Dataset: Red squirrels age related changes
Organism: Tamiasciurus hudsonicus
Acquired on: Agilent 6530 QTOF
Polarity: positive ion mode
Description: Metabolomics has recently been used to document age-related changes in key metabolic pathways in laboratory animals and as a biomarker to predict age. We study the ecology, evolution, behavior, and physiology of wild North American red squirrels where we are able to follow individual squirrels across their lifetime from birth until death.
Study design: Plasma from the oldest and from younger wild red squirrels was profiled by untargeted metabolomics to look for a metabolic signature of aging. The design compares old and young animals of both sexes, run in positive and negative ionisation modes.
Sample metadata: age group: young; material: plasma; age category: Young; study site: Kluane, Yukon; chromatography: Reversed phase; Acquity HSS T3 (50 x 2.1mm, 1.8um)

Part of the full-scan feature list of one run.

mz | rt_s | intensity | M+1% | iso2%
353.233 | 1157 | 2.9e3 | 26 | -
151.148 | 1157 | 2.8e3 | - | -
407.282 | 1157 | 2.8e3 | 37 | -
437.215 | 1157 | 2.6e3 | - | -
480.332 | 1157 | 2.4e3 | 42 | -
389.269 | 1157 | 6.0e3 | 32 | -
447.273 | 1157 | 4.7e3 | 25 | -
371.257 | 1157 | 3.4e3 | - | -
459.199 | 1157 | 3.3e3 | 27 | -
224.208 | 1157 | 3.3e3 | - | -
95.086 | 1157 | 3.0e3 | - | -
143.961 | 1159 | 9.3e3 | - | -
233.190 | 1161 | 6.4e3 | 22 | -
299.164 | 1161 | 9.5e3 | 27 | -
343.332 | 1162 | 2.5e3 | 28 | -
281.174 | 1162 | 5.0e3 | 26 | -
294.208 | 1163 | 3.9e3 | - | -
221.123 | 1163 | 2.8e3 | - | -
483.198 | 1164 | 6.7e3 | 28 | -
470.278 | 1165 | 3.0e3 | - | -
484.289 | 1165 | 2.8e3 | 40 | -
923.012 | 1165 | 2.3e3 | - | -
677.318 | 1165 | 1.5e4 | 73 | -
477.185 | 1165 | 1.3e4 | 27 | 14
931.378 | 1165 | 8.4e3 | 54 | 46
262.194 | 1165 | 6.1e3 | - | -
438.225 | 1165 | 3.9e3 | - | -
277.070 | 1165 | 2.6e3 | - | -
458.708 | 1166 | 1.5e4 | 33 | -
492.146 | 1166 | 1.2e4 | - | -
896.430 | 1166 | 9.5e3 | 110 | -
295.082 | 1166 | 8.0e3 | 15 | -
915.406 | 1166 | 6.9e3 | 51 | 18
921.423 | 1166 | 6.7e3 | 54 | 36
495.212 | 1166 | 5.6e3 | 34 | -
930.375 | 1166 | 2.6e3 | - | -
240.096 | 1166 | 2.4e3 | - | -
943.403 | 1166 | 2.3e3 | 53 | 44
495.178 | 1166 | 6.9e3 | - | -
400.306 | 1167 | 1.2e4 | 23 | -
497.154 | 1167 | 2.5e3 | - | -
411.178 | 1167 | 1.1e4 | 26 | -
437.198 | 1168 | 2.6e3 | - | -
140.990 | 1168 | 2.4e3 | - | -
454.278 | 1169 | 3.3e3 | - | -
335.223 | 1169 | 2.6e3 | - | -
273.183 | 1169 | 3.8e3 | 21 | -
293.210 | 1171 | 2.6e3 | - | -
371.257 | 1171 | 4.2e3 | - | -
429.264 | 1171 | 2.6e3 | 31 | -
235.168 | 1172 | 4.4e3 | - | -
265.178 | 1174 | 3.0e3 | - | -
512.336 | 1174 | 1.4e4 | 30 | 7
534.317 | 1174 | 3.6e3 | 33 | -
275.647 | 1175 | 2.9e3 | 23 | -
338.268 | 1175 | 4.0e3 | - | -
139.967 | 1175 | 3.0e3 | - | -
359.219 | 1175 | 2.5e3 | - | -
97.969 | 1176 | 6.2e3 | - | -
577.300 | 1178 | 4.4e3 | 33 | -
343.260 | 1178 | 4.1e3 | 36 | -
303.160 | 1178 | 2.7e3 | 31 | -
140.962 | 1178 | 2.3e3 | - | -
361.274 | 1179 | 2.4e3 | 30 | -
121.096 | 1179 | 2.8e3 | - | -
181.123 | 1180 | 2.3e3 | - | -
289.181 | 1180 | 2.7e3 | - | -
983.678 | 1181 | 5.8e3 | 71 | 29
427.321 | 1181 | 2.5e3 | 42 | -
565.303 | 1181 | 8.1e3 | 36 | 11
606.332 | 1181 | 3.7e3 | 37 | -
409.310 | 1181 | 2.3e3 | - | -
622.303 | 1182 | 2.5e3 | - | -
325.201 | 1182 | 2.7e3 | - | -
293.209 | 1183 | 2.8e3 | - | -
533.239 | 1183 | 2.4e3 | - | -
301.217 | 1185 | 7.5e3 | 19 | -
513.320 | 1186 | 4.1e3 | 39 | -
277.180 | 1186 | 3.8e3 | 26 | -
227.201 | 1186 | 2.6e3 | - | -
419.281 | 1186 | 2.5e3 | - | -
267.194 | 1187 | 3.6e3 | 19 | 14
501.320 | 1187 | 3.4e3 | 36 | -
479.337 | 1187 | 5.1e3 | 33 | -
371.208 | 1188 | 3.0e3 | - | -
315.232 | 1188 | 2.4e3 | - | -
123.005 | 1188 | 2.4e3 | - | -
435.199 | 1188 | 6.0e3 | 25 | -
373.273 | 1189 | 4.6e3 | 27 | -
373.276 | 1189 | 4.6e3 | 27 | -
221.154 | 1190 | 4.2e3 | - | -
140.994 | 1190 | 3.7e3 | - | -
325.201 | 1190 | 2.6e3 | - | -
199.169 | 1191 | 2.3e3 | - | -
419.206 | 1192 | 3.3e3 | 28 | -
332.280 | 1194 | 9.8e3 | 23 | -
258.279 | 1195 | 2.9e3 | - | -
296.223 | 1198 | 7.8e3 | 30 | -
389.269 | 1198 | 1.6e4 | 32 | 8
411.251 | 1198 | 8.1e3 | 31 | -
301.179 | 1199 | 9.6e3 | 26 | -
374.327 | 1199 | 6.3e3 | 26 | -
257.119 | 1199 | 3.6e3 | - | -
443.278 | 1200 | 3.2e3 | 29 | -
891.593 | 1200 | 3.8e3 | 69 | -
923.619 | 1200 | 3.4e3 | 64 | -
371.207 | 1201 | 6.0e3 | 27 | -
606.332 | 1201 | 1.2e4 | 42 | 16
526.410 | 1201 | 5.7e3 | 35 | 14
512.395 | 1201 | 4.6e3 | 35 | -
624.313 | 1201 | 3.8e3 | 49 | 41
691.446 | 1201 | 3.3e3 | 44 | -
252.128 | 1201 | 3.2e3 | - | -
851.549 | 1201 | 2.9e3 | 54 | -
379.249 | 1201 | 2.8e3 | - | -
561.293 | 1201 | 2.7e3 | 44 | 53
520.838 | 1201 | 2.3e3 | 31 | -
445.332 | 1202 | 1.0e4 | 35 | -
463.342 | 1202 | 1.0e4 | - | -
622.304 | 1202 | 7.5e3 | 41 | -
612.292 | 1202 | 4.8e3 | 46 | 24
339.251 | 1202 | 4.4e3 | 20 | -
581.283 | 1202 | 4.3e3 | 34 | -
597.332 | 1202 | 4.1e3 | - | -
519.310 | 1202 | 4.0e3 | 46 | -
743.507 | 1202 | 3.5e3 | 95 | -
299.121 | 1202 | 3.8e3 | - | -
281.179 | 1205 | 2.3e3 | - | -
330.249 | 1205 | 4.0e3 | - | -
425.196 | 1205 | 2.4e3 | - | -
227.200 | 1207 | 2.9e3 | - | -
544.270 | 1207 | 2.3e3 | - | -
464.284 | 1208 | 1.4e4 | - | -
267.194 | 1208 | 4.0e3 | - | -
522.286 | 1208 | 6.3e3 | 38 | 14
465.286 | 1209 | 4.0e3 | 34 | -
538.253 | 1210 | 4.1e3 | - | -
461.216 | 1211 | 5.1e3 | 26 | -
439.235 | 1211 | 3.2e3 | 33 | -
432.333 | 1212 | 1.4e4 | 32 | 8
129.054 | 1212 | 5.3e3 | - | -
259.190 | 1212 | 4.4e3 | 24 | 17
147.066 | 1212 | 3.7e3 | - | -
399.180 | 1212 | 3.7e3 | - | -
249.185 | 1213 | 1.3e4 | 19 | -
365.137 | 1213 | 4.8e3 | 24 | -
221.154 | 1213 | 4.2e3 | - | -
271.168 | 1213 | 3.4e3 | - | -
451.175 | 1214 | 3.0e3 | - | -
335.220 | 1215 | 5.7e3 | 23 | -
140.962 | 1215 | 2.3e3 | - | -
387.290 | 1216 | 3.5e3 | 26 | -
445.295 | 1216 | 3.5e3 | 31 | -
267.193 | 1216 | 4.7e3 | 19 | -
140.993 | 1216 | 3.8e3 | - | -
389.236 | 1216 | 2.5e3 | 33 | -
287.164 | 1217 | 3.0e3 | - | -
142.967 | 1217 | 4.8e3 | - | -
411.215 | 1217 | 4.8e3 | 33 | -
310.237 | 1217 | 4.0e3 | - | -
288.256 | 1218 | 2.4e3 | - | -
225.151 | 1219 | 4.1e3 | - | -
357.279 | 1220 | 4.4e3 | 30 | -
415.286 | 1220 | 3.7e3 | 28 | -
143.961 | 1220 | 1.1e4 | - | -
415.282 | 1220 | 4.0e3 | 26 | -
407.184 | 1221 | 7.8e3 | 27 | -
385.204 | 1221 | 4.4e3 | 29 | -
221.154 | 1223 | 6.3e3 | 17 | -
337.235 | 1224 | 2.5e3 | - | -
404.265 | 1225 | 5.5e3 | 27 | -
369.229 | 1225 | 4.2e3 | 21 | 17
244.227 | 1226 | 3.9e3 | - | -
213.097 | 1226 | 2.9e3 | - | -
266.210 | 1226 | 4.3e3 | - | -
295.193 | 1226 | 3.0e3 | - | -
243.136 | 1227 | 7.9e3 | 20 | -
291.194 | 1228 | 6.0e3 | 22 | -
251.199 | 1228 | 2.5e3 | - | -
317.211 | 1228 | 3.2e3 | - | -
140.962 | 1228 | 2.5e3 | - | -
200.201 | 1232 | 7.6e3 | 14 | -
416.265 | 1232 | 7.1e3 | 29 | -
437.189 | 1232 | 3.9e3 | - | -
453.157 | 1232 | 2.8e3 | 28 | 56
335.221 | 1235 | 3.6e3 | 22 | -
428.270 | 1236 | 6.5e3 | 64 | -
454.351 | 1236 | 2.7e3 | - | -
244.639 | 1236 | 1.3e4 | 29 | -
897.522 | 1236 | 8.8e3 | 60 | 51
447.246 | 1236 | 6.2e3 | 30 | -
463.216 | 1236 | 5.9e3 | 34 | 58
493.251 | 1236 | 3.2e3 | - | -
494.241 | 1236 | 2.7e3 | - | -
215.121 | 1237 | 3.6e3 | 33 | -
489.237 | 1237 | 3.6e3 | 47 | 48
834.611 | 1237 | 3.2e3 | 66 | -
337.241 | 1237 | 2.9e3 | - | -
387.291 | 1237 | 3.8e3 | - | -
440.337 | 1237 | 3.6e3 | 28 | -
